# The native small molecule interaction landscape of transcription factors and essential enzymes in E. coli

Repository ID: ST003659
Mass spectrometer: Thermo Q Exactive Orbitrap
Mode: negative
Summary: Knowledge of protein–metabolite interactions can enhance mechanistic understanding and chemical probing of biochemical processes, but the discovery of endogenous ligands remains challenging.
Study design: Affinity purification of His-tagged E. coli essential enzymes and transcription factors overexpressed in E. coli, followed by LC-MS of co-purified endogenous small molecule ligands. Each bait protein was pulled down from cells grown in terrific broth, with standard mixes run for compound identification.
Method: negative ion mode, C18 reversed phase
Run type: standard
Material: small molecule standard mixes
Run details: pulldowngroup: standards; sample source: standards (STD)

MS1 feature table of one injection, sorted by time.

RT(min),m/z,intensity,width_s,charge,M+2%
7.05,283.264,8.4e7,12,1,2
7.05,351.251,5.1e6,12,1,3
7.05,341.222,1.1e6,11,1,34
7.05,487.225,7.6e5,15,1,-
7.05,201.890,3.7e5,12,-,-
7.05,589.516,2.6e5,7,1,-
7.05,451.266,1.4e5,11,-,-
7.05,657.504,1.4e5,7,1,-
7.05,393.267,1.3e5,11,-,-
7.05,691.188,1.2e5,18,1,-
7.05,383.189,1.1e5,11,-,-
7.05,481.208,1.1e5,10,-,-
7.05,725.491,8.6e4,7,-,-
7.07,623.200,2.0e5,16,1,-
7.07,689.556,1.6e5,10,1,-
7.07,337.272,1.3e5,13,-,-
7.07,459.232,1.3e5,11,-,-
7.07,391.243,9.1e4,15,-,-
7.07,437.197,8.3e4,15,-,-
7.07,561.485,8.2e4,11,-,-
7.09,339.326,6.4e5,15,1,-
7.09,555.213,4.9e5,14,1,-
7.09,535.472,2.1e5,15,1,-
7.09,545.184,1.9e5,15,-,-
7.09,481.462,1.4e5,13,-,-
7.09,467.410,1.3e5,12,1,-
7.09,613.559,1.1e5,11,1,-
7.09,527.218,1.0e5,18,-,-
7.09,420.304,8.3e4,39,-,-
7.10,505.331,9.3e4,7,-,-
7.12,283.385,1.2e5,8,-,-
7.15,419.301,2.5e5,48,-,-
7.15,309.279,1.5e5,13,-,-
7.17,479.446,3.0e5,15,1,-
7.17,383.316,1.6e5,29,1,-
7.17,455.278,1.4e5,52,1,-
7.17,537.488,1.0e5,15,-,-
7.20,467.303,1.2e5,36,1,-
7.22,465.306,2.0e6,38,-,-
7.24,343.303,1.7e5,42,1,-
7.24,481.426,1.1e5,32,-,-
7.25,593.514,1.4e5,23,1,-
7.27,466.309,6.1e5,38,1,-
7.34,509.493,8.4e4,13,1,-
7.36,581.514,1.2e5,16,1,-
7.37,411.347,1.1e5,70,-,-
7.41,368.361,1.7e5,18,-,-
7.42,507.477,9.3e5,15,1,-
7.42,493.462,9.0e4,19,-,-
7.44,563.503,8.0e4,41,-,-
7.46,367.357,5.9e5,17,-,-
7.46,577.519,1.3e5,18,1,-
7.48,397.332,2.5e5,30,1,-
7.54,311.295,1.4e6,14,1,-
7.56,381.373,4.8e5,22,-,-
7.60,521.493,2.0e5,19,-,-
7.60,337.311,1.0e5,15,-,-
7.63,382.377,1.5e5,19,-,-
7.63,638.592,1.4e5,18,-,-
7.63,627.559,1.0e5,16,1,-
7.63,635.561,9.2e4,25,1,-
7.68,637.589,3.1e5,17,-,-
7.70,799.547,9.5e4,5,-,-
7.71,328.312,1.5e5,102,-,-
7.71,452.093,8.3e4,10,-,-
7.80,395.389,1.4e5,31,1,-
7.84,327.308,6.7e5,109,-,-
7.85,523.330,8.5e4,9,-,-
7.87,410.408,1.2e5,25,-,-
7.89,549.524,5.7e5,22,1,-
7.89,704.299,8.8e4,4,-,-
7.94,409.404,3.9e5,26,-,-
7.95,677.434,9.5e4,5,-,-
8.02,176.983,1.5e5,146,-,-
8.04,425.363,1.6e5,35,1,-
8.06,340.330,1.0e5,21,-,-
8.11,339.326,4.6e5,25,-,-
8.13,424.424,1.1e5,28,-,-
8.14,563.540,1.2e5,25,-,-
8.18,423.420,3.6e5,33,-,-
8.26,394.102,1.2e5,107,-,-
8.40,353.342,2.5e5,31,1,-
8.48,591.571,2.9e5,29,1,-
8.48,628.890,1.6e5,113,-,-
8.48,618.861,1.2e5,107,-,-
8.48,437.436,1.1e5,33,-,-
8.48,696.878,9.5e4,88,-,-
8.52,396.932,1.1e5,110,-,-
8.53,532.907,1.1e5,92,-,-
8.53,260.958,9.1e4,116,-,-
8.60,328.945,1.1e5,114,-,-
8.60,591.462,1.0e5,10,-,-
8.62,451.451,2.3e5,35,1,-
8.67,550.873,1.8e5,124,-,-
8.70,464.919,1.2e5,108,-,-
8.76,367.358,5.2e5,30,1,-
8.76,581.526,5.1e5,7,1,-
8.76,827.588,1.7e5,7,1,-
8.89,465.467,1.9e5,40,-,-
8.94,841.604,3.8e5,7,1,-
8.94,831.576,9.7e4,7,-,-
9.15,633.618,1.5e5,39,-,-
9.52,609.557,7.4e5,9,1,9
9.52,599.528,1.5e5,9,1,-
